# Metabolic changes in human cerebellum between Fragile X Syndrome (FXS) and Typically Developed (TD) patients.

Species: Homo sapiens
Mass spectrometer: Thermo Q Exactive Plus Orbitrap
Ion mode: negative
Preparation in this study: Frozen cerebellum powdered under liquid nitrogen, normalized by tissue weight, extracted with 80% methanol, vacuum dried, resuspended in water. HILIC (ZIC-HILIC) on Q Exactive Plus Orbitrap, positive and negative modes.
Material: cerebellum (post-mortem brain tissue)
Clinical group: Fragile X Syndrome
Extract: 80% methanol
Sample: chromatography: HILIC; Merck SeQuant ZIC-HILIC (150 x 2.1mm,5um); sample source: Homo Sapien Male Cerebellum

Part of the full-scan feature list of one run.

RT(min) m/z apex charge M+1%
15.41 191.093 2.9e4 - -
15.41 72.008 2.8e4 - -
15.41 207.088 2.7e4 - -
15.41 219.088 2.7e4 - -
15.41 149.035 2.4e4 - -
15.41 87.019 2.3e4 - -
15.41 172.970 2.3e4 - -
15.41 158.035 2.2e4 - -
15.41 169.051 2.0e4 - -
15.44 124.051 1.8e5 - -
15.44 150.066 1.6e5 - -
15.44 108.019 1.4e5 - -
15.44 149.046 1.4e5 - -
15.44 87.044 1.3e5 - -
15.44 189.078 1.3e5 - -
15.44 137.035 1.2e5 - -
15.44 187.062 1.1e5 - -
15.44 110.035 9.8e4 - -
15.44 138.066 9.8e4 - -
15.44 152.046 9.6e4 - -
15.44 135.030 7.1e4 - -
15.44 150.030 7.1e4 - -
15.44 111.055 6.8e4 - -
15.44 216.089 6.8e4 - -
15.44 140.046 6.7e4 - -
15.44 190.073 6.6e4 - -
15.44 123.019 6.0e4 - -
15.44 201.078 6.0e4 - -
15.44 116.024 5.8e4 - -
15.44 178.061 5.8e4 - -
15.44 193.072 5.5e4 - -
15.44 137.046 5.4e4 - -
15.44 146.054 5.3e4 - -
15.44 184.062 5.2e4 - -
15.44 203.093 4.8e4 - -
15.44 127.050 4.8e4 - -
15.44 134.071 4.6e4 - -
15.44 179.057 4.5e4 - -
15.44 174.078 4.3e4 - -
15.44 228.089 4.2e4 - -
